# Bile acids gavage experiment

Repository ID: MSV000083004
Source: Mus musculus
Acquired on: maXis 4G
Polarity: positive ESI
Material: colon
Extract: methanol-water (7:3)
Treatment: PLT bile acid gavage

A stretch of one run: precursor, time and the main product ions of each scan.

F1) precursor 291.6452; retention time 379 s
"M/Z","Relative (%)"
"274.0058","9"
"240.0977","19"
"228.9765","22"
"216.9792","40"
"198.9688","20"
"190.9666","24"
"184.0739","100"
"181.0318","14"
"172.9551","9"
"167.0233","9"
"149.0112","14"
"136.9332","13"
"131.0065","13"
"125.0033","42"
"112.9994","10"
"104.1101","37"
"102.0956","10"
"77.0429","9"

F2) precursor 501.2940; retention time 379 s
"M/Z","Relative (%)"
"482.3232","6"
"474.2027","5"
"473.1943","24"
"464.3137","8"
"458.2332","21"
"457.2281","84"
"446.2332","6"
"445.2310","100"
"442.2401","5"
"441.2336","16"
"439.2167","10"
"361.2735","10"
"337.2725","12"
"299.2533","8"
"195.0038","5"
"184.0737","18"
"146.9842","9"
"104.1108","58"

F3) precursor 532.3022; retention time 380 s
"M/Z","Relative (%)"
"526.3201","7"
"516.2991","7"
"507.2514","9"
"504.3026","8"
"497.1969","8"
"478.3211","7"
"474.2036","29"
"473.1947","67"
"471.2430","16"
"471.1545","9"
"462.2612","7"
"384.9139","7"
"361.2101","8"
"319.2184","8"
"240.1054","14"
"184.0740","100"
"125.0089","7"
"104.1113","93"

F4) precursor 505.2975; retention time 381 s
"M/Z","Relative (%)"
"473.1952","7"
"446.2341","6"
"445.2292","53"
"361.2732","9"
"330.2803","5"
"311.2577","5"
"299.2563","23"
"185.0814","5"
"184.0747","100"
"146.9847","19"
"129.0617","5"
"125.0037","5"
"104.1107","29"

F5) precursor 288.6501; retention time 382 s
"M/Z","Relative (%)"
"276.0346","9"
"274.0171","16"
"272.9867","11"
"270.9667","14"
"259.0080","7"
"256.0018","55"
"252.9549","16"
"240.0990","21"
"239.9951","9"
"237.9942","8"
"228.9833","12"
"214.9410","18"
"184.0739","100"
"181.0279","20"
"140.9878","13"
"125.0039","32"
"104.1119","29"
"86.1011","7"

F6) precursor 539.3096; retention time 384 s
"M/Z","Relative (%)"
"539.3098","7"
"502.3242","8"
"484.2487","7"
"483.2446","100"
"337.2724","7"
"184.0741","4"
"146.9838","5"
"104.1107","54"

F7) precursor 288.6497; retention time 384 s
"M/Z","Relative (%)"
"274.0127","9"
"256.0021","27"
"240.1000","10"
"237.9927","12"
"232.9503","8"
"228.9788","7"
"216.9798","17"
"214.9406","20"
"198.9719","8"
"188.9303","7"
"185.0770","12"
"184.0742","100"
"181.0295","12"
"131.0012","12"
"125.0034","23"
"104.1129","20"
"97.0673","7"
"86.1036","12"

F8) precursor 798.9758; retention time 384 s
"M/Z","Relative (%)"
"798.9775","11"
"703.1981","6"
"590.3124","6"
"568.3350","20"
"566.3271","13"
"544.3275","23"
"543.3184","35"
"542.3186","100"
"522.3522","5"
"521.3331","11"
"520.3413","40"
"519.8218","6"
"516.3070","12"
"494.3245","9"
"483.2545","14"
"184.0739","6"
"104.1099","87"
"86.1054","5"

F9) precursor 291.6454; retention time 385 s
"M/Z","Relative (%)"
"273.0059","8"
"246.9892","9"
"244.0244","7"
"228.9814","15"
"216.9778","23"
"210.9676","9"
"190.9634","22"
"185.0761","13"
"184.0739","100"
"181.0280","11"
"180.9603","9"
"149.0136","19"
"136.9310","10"
"131.0051","10"
"125.0009","24"
"112.9939","18"
"104.1112","26"
"86.1023","10"

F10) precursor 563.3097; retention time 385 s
"M/Z","Relative (%)"
"550.2561","4"
"526.2930","6"
"520.3306","6"
"508.2516","9"
"507.2445","84"
"497.1948","6"
"473.1953","5"
"337.2639","5"
"313.2689","5"
"240.0937","4"
"184.0742","12"
"146.9837","4"
"105.1132","9"
"104.1115","100"

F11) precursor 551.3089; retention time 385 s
"M/Z","Relative (%)"
"526.3231","7"
"520.3242","13"
"507.2433","16"
"506.2381","13"
"505.2291","17"
"503.3136","7"
"502.3170","9"
"497.2123","7"
"497.1802","8"
"483.2566","13"
"473.1924","12"
"461.1939","24"
"361.1119","8"
"313.2758","15"
"184.0737","51"
"120.9653","8"
"115.9648","9"
"104.1113","100"

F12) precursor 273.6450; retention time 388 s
"M/Z","Relative (%)"
"255.9991","9"
"246.9878","9"
"228.9771","22"
"216.9793","35"
"214.9450","10"
"196.9539","8"
"190.9587","16"
"186.0869","9"
"184.0743","100"
"172.9539","16"
"154.9436","15"
"149.0148","16"
"139.0248","8"
"136.9347","22"
"131.0054","9"
"125.0006","9"
"112.9928","8"
"104.1114","17"

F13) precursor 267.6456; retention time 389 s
"M/Z","Relative (%)"
"240.0993","26"
"228.9781","9"
"217.9865","7"
"216.9785","35"
"198.9675","12"
"190.9631","19"
"185.0781","8"
"184.0745","100"
"181.0265","12"
"180.9593","7"
"172.9558","6"
"162.9506","11"
"149.0142","7"
"136.9327","11"
"131.0044","6"
"125.0026","26"
"104.1096","12"
"98.9888","7"

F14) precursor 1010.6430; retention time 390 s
"M/Z","Relative (%)"
"1010.6352","4"
"546.3508","4"
"520.3318","8"
"519.3204","22"
"518.3191","100"
"498.3476","5"
"497.3334","9"
"496.3367","39"
"184.0745","7"
"104.1106","6"

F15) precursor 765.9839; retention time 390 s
"M/Z","Relative (%)"
"763.4818","5"
"762.9849","5"
"542.3210","5"
"520.3347","11"
"519.3192","32"
"518.3196","100"
"515.3134","4"
"497.3426","5"
"496.3351","21"
"484.2774","7"
"460.2521","4"
"459.2480","16"
"184.0737","26"
"146.9824","5"
"104.1122","14"

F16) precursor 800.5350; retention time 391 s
"M/Z","Relative (%)"
"520.3245","6"
"519.3234","29"
"518.3203","100"
"518.2410","5"
"460.2498","12"
"459.2432","37"
"457.2277","4"
"313.2741","9"
"184.0724","18"
"146.9850","11"
"104.1094","5"

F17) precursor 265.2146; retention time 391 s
"M/Z","Relative (%)"
"240.0985","4"
"228.9802","11"
"216.9764","12"
"213.9796","4"
"208.9731","6"
"190.9637","100"
"184.0745","14"
"172.9537","32"
"162.9478","9"
"154.9429","29"
"136.9332","55"
"124.9997","8"
"118.9230","14"
"98.9907","6"

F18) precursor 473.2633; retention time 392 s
"M/Z","Relative (%)"
"467.2071","9"
"449.1957","9"
"434.2337","6"
"433.2295","100"
"415.2187","12"
"313.2720","28"
"308.9432","5"
"195.0025","5"

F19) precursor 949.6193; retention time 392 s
"M/Z","Relative (%)"
"498.2553","8"
"497.3414","24"
"496.3370","100"
"494.3209","6"
"476.2695","6"
"454.2936","7"
"313.2725","7"
"185.0766","5"
"184.0738","67"

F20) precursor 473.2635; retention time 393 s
"M/Z","Relative (%)"
"467.2043","7"
"449.1922","9"
"434.2314","5"
"433.2290","100"
"415.2193","11"
"364.9658","4"
"313.2720","23"
"195.0036","5"

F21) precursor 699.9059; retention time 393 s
"M/Z","Relative (%)"
"615.2458","7"
"572.1953","7"
"554.1835","7"
"496.3445","9"
"476.2822","8"
"456.2936","6"
"455.2934","16"
"454.2902","100"
"449.1772","7"
"437.2791","8"
"436.2847","37"
"393.2377","14"
"314.2775","26"
"313.2732","89"
"216.0650","10"
"198.0538","6"
"184.0735","24"
"104.1133","13"

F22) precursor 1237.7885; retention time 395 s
"M/Z","Relative (%)"
"1014.6641","5"
"1010.6393","5"
"993.6816","7"
"992.6741","27"
"991.6670","55"
"518.3228","5"
"498.3403","5"
"497.3419","29"
"496.3365","100"

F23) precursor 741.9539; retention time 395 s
"M/Z","Relative (%)"
"518.3223","17"
"498.3431","9"
"497.3433","24"
"496.3354","100"
"478.3281","5"
"184.0780","23"
"105.1157","4"
"104.1104","30"

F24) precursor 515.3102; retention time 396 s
"M/Z","Relative (%)"
"515.3112","13"
"485.7747","5"
"478.3265","7"
"460.2494","6"
"459.2454","100"
"313.2722","8"
"146.9837","5"
"104.1110","39"

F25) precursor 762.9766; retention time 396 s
"M/Z","Relative (%)"
"762.9794","95"
"519.3226","22"
"518.3188","95"
"516.3170","5"
"515.8145","17"
"515.3118","33"
"497.3396","6"
"496.3391","20"
"478.3248","5"
"459.2434","14"
"105.1136","6"
"104.1110","100"

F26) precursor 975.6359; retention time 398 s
"M/Z","Relative (%)"
"519.3198","4"
"518.3201","12"
"497.3401","26"
"496.3358","100"
"184.0734","9"
"104.1119","7"

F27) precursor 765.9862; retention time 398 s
"M/Z","Relative (%)"
"763.9810","7"
"763.4863","10"
"762.9763","10"
"522.3515","4"
"520.3244","5"
"519.3215","28"
"518.3183","100"
"515.8099","7"
"515.3113","8"
"497.3411","7"
"496.3344","25"
"459.2439","13"
"184.0745","7"
"104.1112","63"

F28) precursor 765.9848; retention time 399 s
"M/Z","Relative (%)"
"762.9749","5"
"523.3536","5"
"522.3550","12"
"520.3246","5"
"519.3221","32"
"518.3196","100"
"497.3393","10"
"496.3372","44"
"459.2434","11"
"184.0749","21"
"105.1138","4"
"104.1114","62"

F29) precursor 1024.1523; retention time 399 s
"M/Z","Relative (%)"
"1020.6966","11"
"1019.6910","11"
"1014.6674","5"
"1013.6663","5"
"547.3613","5"
"546.3545","23"
"545.3425","13"
"544.3354","49"
"523.3586","11"
"522.3525","26"
"519.3195","27"
"518.3189","100"
"518.2628","5"
"498.3425","8"
"497.3431","29"
"496.3388","89"
"184.0760","13"
"104.1117","18"

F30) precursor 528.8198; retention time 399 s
"M/Z","Relative (%)"
"518.3227","15"
"497.3376","5"
"496.3391","13"
"485.2621","10"
"478.3266","17"
"475.2097","17"
"459.2460","13"
"340.2946","4"
"339.2871","21"
"337.2740","12"
"313.2715","8"
"240.0981","31"
"195.0016","8"
"184.0759","40"
"146.9830","8"
"105.1138","5"
"104.1113","100"
"86.1013","6"

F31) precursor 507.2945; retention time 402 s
"M/Z","Relative (%)"
"497.3389","11"
"496.3355","52"
"493.2171","10"
"479.3346","5"
"478.3246","12"
"476.7672","4"
"476.2136","25"
"475.2097","100"
"461.2518","6"
"457.2007","8"
"339.2858","15"
"337.2735","7"
"258.1095","4"
"184.0737","73"
"104.1106","37"

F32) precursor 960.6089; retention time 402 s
"M/Z","Relative (%)"
"522.3524","6"
"482.3118","5"
"481.3090","25"
"480.3055","100"
"463.2988","5"
"462.2954","15"
"340.2914","7"
"339.2874","30"

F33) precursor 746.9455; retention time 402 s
"M/Z","Relative (%)"
"523.3547","4"
"522.3500","8"
"518.3237","16"
"502.2851","7"
"498.3377","7"
"497.3460","21"
"496.3382","100"
"482.3189","4"
"480.3092","8"
"339.2892","8"
"184.0737","18"
"104.1102","7"

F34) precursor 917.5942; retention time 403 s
"M/Z","Relative (%)"
"482.3112","4"
"481.3085","25"
"480.3059","100"
"463.2991","5"
"462.2953","18"
"439.2982","11"
"438.2953","50"
"419.2548","4"
"340.2903","9"
"339.2869","35"

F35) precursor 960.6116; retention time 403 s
"M/Z","Relative (%)"
"524.3589","6"
"523.3558","30"
"522.3522","100"
"481.3085","10"
"480.3058","38"
"462.2955","6"
"339.2870","12"
"184.0744","8"
"104.1111","5"

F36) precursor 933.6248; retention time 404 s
"M/Z","Relative (%)"
"522.3525","5"
"498.3417","6"
"497.3409","27"
"496.3361","100"
"184.0749","12"
"104.1117","4"

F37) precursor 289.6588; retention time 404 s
"M/Z","Relative (%)"
"274.0179","7"
"255.9988","15"
"240.1015","12"
"237.9947","12"
"232.9489","7"
"216.9792","16"
"214.9419","9"
"190.9674","10"
"188.9264","8"
"184.0757","100"
"181.0245","8"
"179.0079","7"
"172.9540","12"
"149.0134","16"
"125.0021","9"
"104.1115","44"
"98.9909","7"
"86.1020","11"

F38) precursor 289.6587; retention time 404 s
"M/Z","Relative (%)"
"258.0424","23"
"258.0013","18"
"256.0014","36"
"241.1041","13"
"240.0992","37"
"228.9775","12"
"216.9777","21"
"214.9415","22"
"210.9633","12"
"198.9656","12"
"190.9606","23"
"184.0729","100"
"181.0329","14"
"131.0033","23"
"125.0032","22"
"112.9947","17"
"104.1117","37"
"86.1023","13"

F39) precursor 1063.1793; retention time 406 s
"M/Z","Relative (%)"
"545.3358","31"
"544.3351","100"
"523.3563","12"
"522.3521","30"
"518.3152","4"
"496.3296","5"
"480.3434","5"
"104.1101","14"

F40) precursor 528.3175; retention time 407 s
"M/Z","Relative (%)"
"528.3149","8"
"525.3624","13"
"518.3234","8"
"504.3422","13"
"485.2595","6"
"479.3289","7"
"478.3284","11"
"475.2116","13"
"473.2653","6"
"459.2489","6"
"389.3056","20"
"340.2899","25"
"339.2839","9"
"313.2723","9"
"240.0973","8"
"186.0801","11"
"184.0731","46"
"104.1113","100"

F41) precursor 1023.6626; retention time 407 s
"M/Z","Relative (%)"
"1023.6746","11"
"546.3400","5"
"545.3377","26"
"544.3337","100"
"532.3352","4"
"524.3574","4"
"523.3553","8"
"522.3539","28"
"518.3196","13"
"503.3274","5"
"502.3229","29"
"497.3400","8"
"496.3398","17"
"485.2606","10"
"481.3466","5"
"480.3370","6"
"184.0762","9"
"104.1123","24"

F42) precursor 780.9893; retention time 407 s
"M/Z","Relative (%)"
"545.3392","27"
"544.3346","64"
"523.3521","27"
"522.3537","100"
"522.2729","8"
"519.3383","8"
"518.3143","37"
"503.3142","9"
"502.3240","11"
"497.3389","8"
"496.3392","23"
"485.2552","8"
"481.3415","8"
"480.3387","27"
"459.2401","7"
"184.0732","35"
"105.1159","14"
"104.1111","73"

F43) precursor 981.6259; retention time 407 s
"M/Z","Relative (%)"
"546.3367","10"
"545.3387","25"
"544.3359","100"
"522.3532","39"
"518.3244","16"
"504.3344","10"
"503.3236","15"
"502.3215","66"
"498.3415","6"
"497.3385","8"
"496.3334","49"
"485.2626","17"
"481.3490","6"
"480.3475","25"
"444.2610","6"
"184.0715","20"
"184.0526","7"
"104.1106","62"

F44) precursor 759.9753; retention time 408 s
"M/Z","Relative (%)"
"545.3289","11"
"544.3400","38"
"523.3580","21"
"522.3527","79"
"519.3125","16"
"518.3182","11"
"504.3413","13"
"502.3205","19"
"497.3470","12"
"496.3351","36"
"481.3430","11"
"480.3403","49"
"460.2789","15"
"438.2914","20"
"185.0792","10"
"184.0751","21"
"105.1162","17"
"104.1104","100"

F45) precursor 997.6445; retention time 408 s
"M/Z","Relative (%)"
"544.3336","19"
"523.3568","17"
"522.3507","100"
"520.3375","5"
"519.3209","13"
"518.3185","40"
"502.3215","7"
"497.3359","5"
"496.3399","10"
"481.3598","6"
"480.3407","28"
"184.0758","20"
"104.1100","27"

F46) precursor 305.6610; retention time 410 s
"M/Z","Relative (%)"
"254.9934","8"
"248.9473","9"
"246.9884","38"
"228.9772","36"
"216.9794","36"
"198.9687","13"
"192.9608","8"
"191.9652","8"
"190.9653","38"
"184.0746","100"
"181.0237","14"
"172.9618","10"
"149.0157","17"
"136.9337","19"
"125.0047","26"
"112.9945","16"
"106.0499","7"
"104.1130","23"

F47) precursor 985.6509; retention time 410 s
"M/Z","Relative (%)"
"524.3588","5"
"523.3558","26"
"522.3528","100"
"519.3234","5"
"518.3198","16"
"496.3348","5"
"464.3087","12"
"184.0751","8"
"104.1106","5"

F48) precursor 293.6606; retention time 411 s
"M/Z","Relative (%)"
"256.0052","6"
"251.9930","11"
"246.9923","25"
"240.1023","9"
"232.9764","9"
"229.9840","11"
"228.9791","38"
"216.9808","8"
"210.9699","5"
"207.0722","6"
"195.0758","5"
"192.9591","9"
"190.9660","100"
"184.0761","20"
"173.9259","6"
"172.9542","43"
"154.9392","13"
"136.9338","54"

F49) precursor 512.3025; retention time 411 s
"M/Z","Relative (%)"
"510.3519","23"
"509.3822","7"
"475.2131","7"
"459.2205","12"
"327.2880","15"
"292.2987","10"
"185.0799","6"
"184.0750","100"
"104.1107","33"

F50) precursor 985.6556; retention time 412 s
"M/Z","Relative (%)"
"524.3647","6"
"523.3546","29"
"522.3530","100"
"519.3259","5"
"518.3195","16"
"496.3362","5"
"465.3141","4"
"464.3105","16"
"184.0739","11"
"104.1111","11"

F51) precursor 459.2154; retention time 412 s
"M/Z","Relative (%)"
"459.2127","27"
"441.2173","18"
"417.2400","15"
"337.2780","13"
"292.3011","29"
"231.9500","7"
"230.9956","9"
"228.9783","23"
"216.9779","6"
"210.9707","9"
"208.9697","7"
"195.0128","12"
"190.9626","100"
"176.9915","14"
"172.9524","29"
"154.9412","12"
"136.9344","28"
"121.1081","9"

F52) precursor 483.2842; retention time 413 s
"M/Z","Relative (%)"
"481.3490","8"
"480.3424","14"
"477.2282","6"
"460.2230","5"
"459.2156","23"
"444.2527","5"
"443.2510","100"
"425.2406","7"
"339.2855","13"
"314.2770","5"
"313.2726","41"
"310.3076","8"
"292.3005","10"
"228.9779","5"
"195.0036","5"
"184.0738","13"
"176.9943","22"
"104.1111","8"

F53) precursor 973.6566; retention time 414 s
"M/Z","Relative (%)"
"532.3380","5"
"512.3616","4"
"511.3571","25"
"510.3540","100"
"508.3700","5"
"507.3600","6"
"507.3170","4"
"506.3549","11"
"496.3392","4"
"464.3083","6"
"184.0736","11"
"104.1104","11"

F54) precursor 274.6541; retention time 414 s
"M/Z","Relative (%)"
"246.9881","15"
"244.0262","10"
"228.9788","25"
"216.9783","45"
"210.9675","14"
"198.9703","30"
"192.9554","15"
"190.9641","77"
"185.0722","13"
"184.0754","100"
"180.9598","11"
"172.9549","36"
"162.9446","10"
"154.9435","27"
"149.0135","14"
"136.9331","44"
"118.9221","17"
"104.1107","19"

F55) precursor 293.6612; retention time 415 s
"M/Z","Relative (%)"
"246.9902","9"
"244.0264","9"
"240.0982","13"
"228.9784","22"
"216.9790","37"
"198.9661","19"
"190.9642","27"
"184.0744","100"
"181.0265","9"
"167.0239","12"
"162.9514","8"
"149.0120","14"
"136.9328","10"
"131.0046","13"
"125.0029","13"
"112.9938","9"
"104.1114","45"
"86.1013","14"

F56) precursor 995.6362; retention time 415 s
"M/Z","Relative (%)"
"570.3508","12"
"549.3690","11"
"548.3683","10"
"544.3477","9"
"533.3358","19"
"532.3340","100"
"529.3303","12"
"528.3389","27"
"528.3062","15"
"522.3500","8"
"518.3080","9"
"511.3580","26"
"510.3531","71"
"507.3622","10"
"506.3628","19"
"496.3343","13"
"184.0726","17"
"104.1108","40"

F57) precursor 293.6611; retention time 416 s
"M/Z","Relative (%)"
"246.9883","6"
"244.0263","9"
"240.1026","8"
"228.9782","35"
"224.1031","6"
"216.9791","38"
"198.9657","11"
"190.9638","49"
"185.0745","10"
"184.0751","100"
"172.9527","9"
"162.9482","7"
"154.9435","8"
"149.0150","12"
"136.9344","13"
"131.0056","12"
"125.0018","10"
"104.1116","24"

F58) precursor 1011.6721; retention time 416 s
"M/Z","Relative (%)"
"550.3760","8"
"549.3708","39"
"548.3679","100"
"544.3383","18"
"532.3362","11"
"529.3417","6"
"528.3401","14"
"528.3098","16"
"522.3564","10"
"518.3181","13"
"511.2722","6"
"510.3575","20"
"508.3670","9"
"507.3613","15"
"506.3580","60"
"496.3350","8"
"184.0752","16"
"104.1106","29"

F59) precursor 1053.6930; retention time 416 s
"M/Z","Relative (%)"
"1053.7015","8"
"572.3474","9"
"571.3530","16"
"570.3521","45"
"549.3790","21"
"548.3677","100"
"545.3340","13"
"544.3315","23"
"532.3329","16"
"528.3457","7"
"522.3528","10"
"511.2795","7"
"510.3560","6"
"506.3556","20"
"496.3362","7"
"464.3109","6"
"184.0715","7"
"104.1111","46"

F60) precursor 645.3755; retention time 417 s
"M/Z","Relative (%)"
"561.3354","7"
"560.3316","21"
"543.3252","7"
"542.3317","12"
"343.3130","4"
"342.3120","14"
"341.3029","100"
"294.0770","4"
"220.0325","5"
"206.1027","17"
"189.0888","6"
"188.0918","55"
"170.0857","7"
"152.0749","8"
"140.0733","11"
"122.0624","13"
"110.0642","5"
"104.1103","4"

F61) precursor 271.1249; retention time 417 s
"M/Z","Relative (%)"
"261.9779","6"
"228.9772","12"
"217.9824","9"
"216.9772","15"
"210.9677","9"
"208.9733","9"
"198.9651","19"
"192.9471","6"
"190.9634","100"
"187.0185","7"
"184.0736","14"
"176.9445","6"
"172.9570","25"
"154.9408","11"
"136.9332","26"
"135.9239","6"
"118.9239","10"
"104.1141","7"

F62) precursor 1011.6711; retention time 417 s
"M/Z","Relative (%)"
"570.3489","8"
"549.3674","15"
"548.3651","100"
"544.3297","14"
"532.3341","12"
"529.3295","7"
"529.2502","7"
"528.3422","17"
"522.3553","12"
"518.3126","20"
"510.3558","14"
"507.3575","8"
"506.3610","17"
"497.3435","8"
"464.3041","9"
"341.2971","6"
"184.0734","12"
"104.1102","19"

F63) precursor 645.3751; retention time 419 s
"M/Z","Relative (%)"
"561.3447","7"
"560.3341","25"
"511.2830","6"
"342.3083","31"
"341.3036","100"
"339.2824","6"
"294.0703","13"
"286.9927","8"
"283.0245","7"
"220.0329","17"
"206.1054","13"
"188.0923","57"
"170.0856","11"
"152.0706","7"
"140.0733","12"
"134.0655","10"
"122.0634","21"
"104.1142","12"

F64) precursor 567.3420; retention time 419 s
"M/Z","Relative (%)"
"523.2379","11"
"512.2833","16"
"511.2787","100"
"509.2653","4"
"184.0727","7"
"146.9839","7"
"104.1111","56"

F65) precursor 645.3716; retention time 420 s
"M/Z","Relative (%)"
"561.3383","9"
"560.3383","15"
"543.3300","6"
"542.3158","10"
"464.3022","5"
"463.2337","5"
"342.3065","47"
"341.3044","100"
"294.0734","18"
"286.9894","9"
"220.0351","19"
"206.1042","6"
"188.0937","39"
"152.0748","16"
"140.0731","12"
"131.0880","7"
"128.0677","5"
"104.1105","10"

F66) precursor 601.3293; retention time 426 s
"M/Z","Relative (%)"
"495.2461","4"
"342.3050","15"
"341.3030","55"
"341.2639","4"
"267.2580","5"
"262.0525","9"
"185.0788","13"
"184.0753","100"
"155.0121","17"
"125.0047","6"
"104.1112","13"
"99.9950","4"
"86.0993","4"

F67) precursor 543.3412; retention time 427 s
"M/Z","Relative (%)"
"534.2465","5"
"495.2369","6"
"488.2819","8"
"487.2773","100"
"485.2605","11"
"477.2283","8"
"342.3060","5"
"341.3027","51"
"240.0990","7"
"184.0746","32"
"146.9841","68"
"104.1115","15"

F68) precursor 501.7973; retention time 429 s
"M/Z","Relative (%)"
"495.2371","5"
"477.2280","5"
"462.2651","12"
"461.2615","100"
"443.2513","14"
"341.3030","17"

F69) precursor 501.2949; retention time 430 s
"M/Z","Relative (%)"
"495.2387","5"
"477.2270","6"
"462.2657","6"
"461.2614","100"
"443.2506","14"
"341.3031","17"
"195.0034","4"

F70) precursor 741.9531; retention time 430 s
"M/Z","Relative (%)"
"505.3039","6"
"504.3002","8"
"484.3355","5"
"483.3242","24"
"482.3214","100"
"465.3104","7"
"464.3098","22"
"421.2697","11"
"342.3047","25"
"341.3030","73"
"310.3057","5"
"216.0631","8"

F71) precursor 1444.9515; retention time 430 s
"M/Z","Relative (%)"
"1444.9554","6"
"965.6452","13"
"964.6456","53"
"963.6402","100"
"483.3246","15"
"482.3214","54"

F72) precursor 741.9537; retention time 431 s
"M/Z","Relative (%)"
"504.3008","15"
"484.3265","5"
"483.3242","25"
"482.3210","100"
"465.3171","13"
"464.3128","21"
"421.2703","8"
"342.3070","16"
"341.3022","60"
"310.3097","7"
"216.0610","5"

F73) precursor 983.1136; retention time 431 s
"M/Z","Relative (%)"
"505.3059","23"
"504.3031","100"
"496.3405","4"
"483.3260","12"
"482.3205","48"
"464.3091","6"
"341.3041","5"

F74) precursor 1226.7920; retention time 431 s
"M/Z","Relative (%)"
"1007.6320","6"
"965.6442","5"
"964.6400","10"
"963.6431","17"
"546.3491","5"
"525.3756","6"
"524.3658","12"
"505.3235","4"
"504.2966","12"
"484.3264","5"
"483.3227","26"
"482.3193","100"
"464.3013","7"
